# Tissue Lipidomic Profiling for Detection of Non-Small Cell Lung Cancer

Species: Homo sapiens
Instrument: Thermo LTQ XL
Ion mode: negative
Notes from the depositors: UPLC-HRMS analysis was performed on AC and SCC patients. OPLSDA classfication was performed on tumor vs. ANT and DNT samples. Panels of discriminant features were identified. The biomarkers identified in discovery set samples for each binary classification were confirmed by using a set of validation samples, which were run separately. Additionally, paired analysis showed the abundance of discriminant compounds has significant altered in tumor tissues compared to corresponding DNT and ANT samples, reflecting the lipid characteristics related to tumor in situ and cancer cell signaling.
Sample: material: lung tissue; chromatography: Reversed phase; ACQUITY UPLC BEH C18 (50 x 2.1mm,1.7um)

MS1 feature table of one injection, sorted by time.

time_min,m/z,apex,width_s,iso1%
3.57,610.4443,3.7e5,12,38
3.57,720.4807,2.4e5,18,41
3.57,160.8405,7.2e4,8,-
3.57,868.5677,4.3e4,39,-
3.57,993.3813,3.3e4,8,80
3.57,755.4837,3.3e4,7,-
3.57,321.2192,2.8e4,9,-
3.59,589.4282,7.8e4,9,-
3.59,917.4275,6.4e4,7,71
3.59,716.4577,4.0e4,18,-
3.59,802.5583,3.1e4,19,-
3.59,556.4426,2.8e4,8,-
3.61,546.3916,4.5e5,13,38
3.61,520.3757,3.1e5,13,34
3.61,885.4882,1.7e5,13,58
3.61,136.8901,6.4e4,25,-
3.61,953.4755,5.1e4,13,-
3.61,148.0501,4.4e4,71,-
3.61,605.4633,4.3e4,15,-
3.61,530.4283,3.5e4,29,-
3.61,992.3818,3.3e4,8,-
3.61,215.1278,2.7e4,15,-
3.63,717.4701,4.0e5,18,51
3.63,698.9096,9.2e4,86,-
3.63,579.4983,3.2e4,29,-
3.63,792.5378,2.8e4,22,-
3.63,138.0082,2.8e4,16,-
3.63,425.0800,2.7e4,25,-
3.63,612.4504,2.7e4,11,-
3.64,1123.6728,7.8e4,12,58
3.64,637.4314,7.1e4,11,-
3.64,595.3971,6.1e4,14,-
3.64,638.4371,5.2e4,18,-
3.64,847.5300,4.5e4,14,-
3.64,828.5741,2.9e4,9,-
3.64,500.2769,2.8e4,15,-
3.66,754.5013,1.2e5,18,48
3.66,529.4246,9.7e4,23,-
3.68,550.3866,6.9e4,11,-
3.68,522.3919,6.8e4,12,-
3.68,794.5513,5.9e4,6,-
3.68,136.0500,3.6e4,40,-
3.68,156.0552,3.0e4,13,-
3.68,736.4915,3.0e4,13,-
3.68,153.0290,2.8e4,20,-
3.70,662.4757,9.2e4,9,-
3.70,738.5068,8.6e4,13,55
3.70,896.5440,8.0e4,9,64
3.70,548.4077,7.8e4,12,-
3.70,555.4406,6.9e4,43,-
3.70,762.5061,5.4e4,46,-
3.70,122.0060,2.8e4,7,-
3.72,929.5171,1.4e5,9,48
3.72,836.5642,8.1e4,22,49
3.72,811.4724,4.9e4,13,-
3.72,143.0348,4.1e4,22,-
3.72,214.8502,3.9e4,38,-
3.72,164.0339,3.4e4,16,-
3.72,367.3572,3.0e4,5,-
3.72,193.0142,2.9e4,7,-
3.72,568.4179,2.8e4,8,-
3.72,521.4195,2.7e4,9,-
3.72,142.0494,2.7e4,15,-
3.74,355.3209,4.5e5,10,32
3.74,923.5033,1.2e5,16,52
3.74,753.4544,1.2e5,12,52
3.74,206.8495,5.9e4,33,-
3.74,1150.6927,5.6e4,14,-
3.74,572.4072,4.4e4,19,-
3.74,606.4119,4.3e4,16,-
3.74,131.0698,4.2e4,46,-
3.74,779.5538,4.0e4,9,-
3.74,888.5955,3.3e4,9,-
3.74,170.0093,3.1e4,36,-
3.74,136.0388,2.8e4,13,-
3.76,604.4603,1.3e5,18,-
3.76,820.5672,7.6e4,12,48
3.76,500.4310,5.7e4,7,-
3.76,590.4446,4.8e4,20,-
3.76,171.0298,3.0e4,29,-
3.76,250.1440,2.8e4,8,-
3.78,854.4964,1.8e5,9,-
3.78,818.5509,9.1e4,22,36
3.78,174.8595,7.7e4,43,-
3.78,430.3443,6.9e4,7,-
3.78,212.8484,6.8e4,26,-
3.78,632.4286,6.6e4,12,-
3.78,383.3159,3.2e4,15,-
3.78,130.0494,2.9e4,21,-
3.80,805.5003,1.4e5,12,50
3.80,861.4885,1.4e5,9,46
3.80,241.0556,1.2e5,10,-
3.80,387.0963,9.1e4,10,-
3.80,225.0241,8.8e4,12,-
3.80,795.1650,6.8e4,7,-
3.80,176.8576,6.2e4,25,-
3.80,179.8588,5.3e4,42,-
3.80,182.8552,4.2e4,29,-
3.80,201.1120,3.9e4,33,-
3.80,921.3666,3.8e4,16,-
3.80,150.0076,2.8e4,6,-
3.82,149.0080,2.9e5,10,-
3.82,313.0778,2.4e5,12,18
3.82,240.0576,1.7e5,8,-
3.82,166.0390,1.2e5,8,-
3.82,493.3709,9.3e4,16,-
3.82,177.8586,8.6e4,23,-
3.82,178.8576,8.5e4,23,-
3.82,1149.6891,7.6e4,15,-
3.82,873.1583,7.4e4,6,-
3.82,215.0194,7.2e4,35,-
3.82,793.1664,7.1e4,8,-
3.82,167.0362,6.6e4,13,-
3.82,794.1670,5.8e4,9,-
3.82,182.8602,5.3e4,38,-
3.82,297.0463,4.1e4,25,-
3.82,208.8474,4.0e4,40,-
3.82,151.0049,3.0e4,8,-
3.84,134.8931,1.6e5,61,-
3.84,180.8581,1.3e5,27,-
3.84,224.0267,1.2e5,10,-
3.84,893.4265,6.9e4,19,55
3.84,109.0391,6.7e4,90,-
3.84,621.4359,4.5e4,5,-
3.84,843.4102,3.9e4,18,-
3.84,857.5089,3.6e4,16,-
3.84,171.1012,3.1e4,17,-
3.86,705.5179,1.3e5,11,51
3.86,483.2775,5.6e4,7,-
3.86,968.3819,5.5e4,12,-
3.86,776.4975,4.6e4,16,-
3.86,965.3826,4.5e4,14,-
3.88,826.5588,1.0e5,12,41
3.88,971.3833,6.9e4,19,45
3.88,701.4254,6.2e4,8,-
3.88,215.9926,4.3e4,88,-
3.88,918.3662,3.0e4,9,-
3.88,195.0035,2.6e4,8,-
3.90,655.4204,2.9e5,7,37
3.90,837.4881,2.9e5,15,58
3.90,869.4263,2.7e5,15,-
3.90,947.3814,2.7e5,13,-
3.90,945.3815,2.4e5,13,88
3.90,863.5836,8.2e4,15,33
3.90,839.4625,6.7e4,16,-
3.90,871.4304,6.5e4,12,-
3.90,192.3768,6.5e4,16,-
3.90,969.3827,6.3e4,12,78
3.90,899.4586,5.0e4,14,-
3.90,906.4796,3.2e4,14,-
3.90,808.4904,3.0e4,8,-
3.92,162.0182,3.4e5,258,-
3.92,136.9977,2.7e5,15,-
3.92,135.0297,2.3e5,50,-
3.92,944.3822,1.8e5,12,-
3.92,224.8024,9.6e4,59,-
3.92,846.5844,8.9e4,21,54
3.92,910.4286,8.0e4,13,-
3.92,1135.7054,5.7e4,7,70
3.92,867.4743,4.9e4,12,68
3.92,381.2791,4.4e4,52,-
3.92,231.0148,4.4e4,30,-
3.92,192.6276,3.3e4,15,-
3.92,144.9219,2.9e4,16,-
3.92,173.0086,2.8e4,9,-
3.94,941.3816,1.5e5,12,39
3.94,949.3836,1.2e5,12,47
3.94,157.0499,5.1e4,51,-
3.94,164.0702,2.9e4,41,-
3.96,872.5426,2.5e5,13,58
3.96,862.5801,1.6e5,21,-
3.96,948.3844,1.0e5,14,-
3.96,574.4501,8.4e4,22,-
3.96,144.9903,4.4e4,103,-
3.96,181.0505,4.2e4,48,-
3.96,616.4599,3.8e4,17,-
3.96,600.4982,3.6e4,11,-
3.96,648.9130,3.3e4,8,-
3.96,163.9975,2.7e4,8,-
3.98,870.4288,1.4e5,13,-
3.98,829.4858,5.6e4,14,-
3.98,502.3350,4.5e4,6,-
3.98,140.0238,3.6e4,74,-
3.98,556.4431,3.4e4,21,-
4.00,665.4386,1.0e5,14,43
4.00,678.4697,5.0e4,13,-
4.00,864.4241,4.5e4,9,-
4.00,1119.7106,3.9e4,9,-
4.00,1133.6922,3.6e4,11,96
4.00,188.9406,3.4e4,22,-
4.00,100.6131,2.9e4,8,-
4.00,900.4605,2.9e4,8,-
4.01,763.5595,3.0e5,16,43
4.01,136.9976,2.8e5,6,-
4.01,781.4993,1.1e5,14,62
4.01,813.5264,7.2e4,13,42
4.01,731.5333,5.4e4,14,-
4.01,218.0096,4.2e4,69,-
4.01,190.8870,3.3e4,11,-
4.01,383.3160,3.1e4,20,-
4.01,770.4442,3.0e4,8,-
4.03,652.4548,3.2e5,12,37
4.03,922.5594,1.4e5,9,54
4.03,830.4953,1.2e5,15,-
4.03,931.5322,7.5e4,13,52
4.03,210.8476,5.7e4,14,-
4.03,886.5802,5.3e4,15,-
4.03,115.0384,5.1e4,143,-
4.03,132.0551,4.2e4,69,-
4.03,789.1431,4.0e4,8,-
4.03,624.4594,3.1e4,16,-
4.05,905.4757,6.4e4,16,-
4.05,606.4394,4.4e4,7,-
4.05,145.0140,3.1e4,11,-
4.05,151.0246,2.9e4,8,-
4.07,731.4856,1.0e5,15,54
4.07,423.3259,8.3e4,42,36
4.07,209.8486,4.7e4,18,-
4.07,938.5899,4.7e4,9,-
4.07,160.0502,3.9e4,65,-
4.07,197.0091,3.7e4,56,-
4.07,887.6472,3.4e4,11,-
4.09,691.4544,2.1e5,12,45
4.09,618.4761,2.1e5,13,35
4.09,735.5278,9.0e4,9,62
4.09,870.5840,6.3e4,15,49
4.09,144.0552,4.4e4,81,-
4.09,708.4597,4.0e4,6,-
4.09,122.0060,3.4e4,32,-
4.09,219.0146,3.2e4,43,-
4.09,215.1277,3.1e4,41,-
4.09,163.0247,3.1e4,26,-
4.11,903.4607,1.3e5,9,107
4.11,828.5751,3.9e4,13,-
4.11,106.0394,3.7e4,59,-
4.11,895.4426,3.0e4,8,-
4.11,593.4771,3.0e4,8,-
4.13,531.4405,7.2e4,49,44
4.13,725.5718,5.1e4,13,-
4.13,851.5540,3.2e4,18,-
4.13,173.0452,2.9e4,22,-
4.15,856.5055,1.8e5,29,-
4.15,226.8002,6.1e4,60,-
4.15,812.5176,5.6e4,12,-
4.15,230.0309,5.4e4,21,-
4.15,191.1064,5.0e4,73,-
4.15,1137.6896,4.5e4,7,57
4.17,805.4856,8.1e4,16,-
4.17,142.0395,7.1e4,48,-
4.17,228.0152,5.7e4,60,-
4.17,532.9244,5.0e4,18,-
4.17,269.2115,4.7e4,18,-
4.17,143.0345,3.6e4,21,-
4.19,136.9976,2.7e5,9,-
4.19,784.4900,8.8e4,11,39
4.19,960.4446,5.1e4,13,-
4.21,855.5014,3.4e5,27,-
4.21,887.5032,2.3e5,12,39
4.21,919.4415,2.0e5,11,50
4.21,564.4020,1.7e5,16,27
4.21,994.3974,1.4e5,9,93
4.21,761.5437,1.3e5,15,58
4.21,179.0448,3.7e4,19,-
4.21,123.0183,3.4e4,33,-
4.21,972.3889,3.3e4,12,-
4.21,189.0293,2.9e4,8,-
4.21,130.0858,2.6e4,12,-
4.23,717.4700,4.9e5,20,-
4.23,369.3364,2.2e5,12,25
4.23,997.3975,2.1e5,9,44
4.23,734.4741,1.3e5,12,38
4.23,991.3968,9.3e4,11,65
4.23,834.5088,5.5e4,12,-
4.23,338.1966,4.8e4,47,-
4.23,778.5117,4.5e4,9,-
4.23,204.8808,4.4e4,18,-
4.23,970.3882,4.3e4,11,-
4.23,955.4922,3.9e4,9,-
4.23,321.2193,3.9e4,29,-
4.23,928.5391,3.9e4,13,-
4.23,969.3820,3.8e4,17,-
4.23,917.4877,3.6e4,11,-
4.23,186.0295,3.3e4,14,-
4.23,184.0250,3.2e4,28,-
4.23,889.4782,3.2e4,9,-
4.23,579.4984,3.0e4,20,-
4.23,186.0125,3.0e4,12,-
4.25,961.4462,5.5e4,6,-
4.25,163.0215,3.9e4,28,-
4.25,120.0187,3.2e4,35,-
4.25,124.0024,3.1e4,26,-
4.25,145.0140,3.0e4,6,-
4.27,507.3862,5.5e4,11,-
4.27,201.1120,4.3e4,32,-
4.27,730.4644,3.4e4,9,-
4.27,810.5637,3.3e4,9,-
4.29,831.5015,3.6e5,31,-
4.29,444.3598,7.1e4,15,-
4.29,180.9878,4.4e4,27,-
4.29,168.0036,3.5e4,27,-
4.31,780.4810,1.8e5,15,45
4.31,914.5896,1.1e5,11,-
4.31,238.8907,1.0e5,45,-
4.31,764.5226,8.7e4,20,-
4.31,781.5693,4.2e4,9,-
4.31,917.5352,3.9e4,17,-
4.31,154.0131,3.1e4,19,-
4.33,908.5806,9.6e4,12,-
4.33,728.8928,7.3e4,16,80
4.33,784.5486,3.7e4,18,-
4.33,183.0033,3.5e4,8,-
4.33,138.0082,3.0e4,26,-
4.33,196.0433,2.8e4,7,-
4.35,163.9067,3.3e4,56,-
4.35,108.0187,3.1e4,11,-
4.37,526.4462,3.7e5,9,39
4.37,760.4884,2.1e5,26,58
4.37,808.5190,6.5e4,16,-
4.37,604.4604,6.2e4,12,-
4.37,765.5254,4.0e4,45,-
4.37,136.0500,3.2e4,24,-
4.37,247.0100,3.1e4,9,-
4.37,240.9991,2.8e4,13,-
4.37,578.4857,2.8e4,9,-
4.39,659.5105,2.2e5,8,34
4.39,718.4736,1.7e5,26,-
4.39,594.4337,7.6e4,14,-
4.39,193.0857,5.0e4,38,-
4.39,709.5040,4.4e4,6,-
4.39,1146.0490,4.1e4,7,-
4.39,909.5411,3.2e4,9,-
4.39,810.5295,3.1e4,9,-
4.39,142.0494,2.7e4,11,-
4.41,787.5205,1.3e5,11,65
4.41,819.4516,8.4e4,16,-
4.41,215.0195,7.2e4,23,-
4.41,662.4774,6.0e4,12,-
4.41,766.5247,5.5e4,20,-
4.41,790.4859,4.6e4,8,-
4.41,159.0015,4.3e4,41,-
4.41,250.1441,3.3e4,15,-
4.43,878.5834,1.5e5,14,52
4.43,742.4032,4.9e4,11,-
4.43,543.4362,4.4e4,9,-
4.43,155.0347,4.3e4,16,-
4.43,269.2116,3.0e4,5,-
4.43,127.0133,2.8e4,8,-
4.45,720.8955,4.3e5,11,78
4.45,1167.6987,3.9e5,18,64
4.45,807.5181,1.6e5,14,-
4.45,693.4697,1.0e5,15,-
4.45,863.5033,6.8e4,15,-
4.45,1123.0462,5.9e4,8,-
4.45,201.9882,5.1e4,113,-
4.45,158.0808,4.6e4,12,-
4.45,167.0084,4.1e4,35,-
4.47,895.4420,4.6e4,5,-
4.47,198.8807,4.5e4,11,-
4.47,542.4335,4.4e4,5,-
4.47,164.0339,3.5e4,14,-
4.49,620.4500,1.5e5,8,42
4.49,1071.1718,6.1e4,6,102
4.49,569.4523,3.6e4,5,-
4.49,169.0501,3.1e4,38,-
4.49,149.9753,2.8e4,31,-
4.51,685.5262,2.0e5,12,-
4.51,146.0232,1.3e5,106,-
4.51,813.5362,9.4e4,13,77
4.51,741.9023,6.4e4,13,-
4.51,194.0095,4.5e4,90,-
4.51,784.5199,4.3e4,18,-
4.51,255.2322,3.2e4,15,-
4.52,810.5050,3.2e5,9,62
4.52,970.6118,1.1e5,15,-
4.52,129.0541,7.9e4,175,-
4.52,227.0199,5.9e4,67,-
4.52,845.4266,5.8e4,14,-
4.52,163.0022,5.6e4,11,-
4.52,789.5739,4.9e4,8,-
4.52,551.4655,3.8e4,11,-
4.55,915.5966,3.2e5,13,60
4.55,782.5319,7.0e4,14,-
4.55,131.0698,5.1e4,23,-
4.55,171.0651,4.6e4,48,-
4.55,186.3766,4.5e4,18,-
4.55,197.0089,3.5e4,22,-
4.56,876.5656,3.6e5,14,22
4.56,686.5314,8.1e4,18,-
4.56,458.4206,3.7e4,31,-
4.56,103.0384,3.5e4,19,-
4.56,170.0093,3.2e4,27,-
4.58,638.4753,3.3e5,13,40
4.58,961.6039,1.6e5,14,70
4.58,969.6085,1.5e5,13,-
4.58,748.5644,8.1e4,13,-
4.58,813.4880,6.8e4,22,-
4.58,749.5524,4.2e4,9,-
4.60,1191.7690,2.2e5,11,63
4.60,764.5616,3.5e4,8,-
4.60,193.0143,2.7e4,8,-
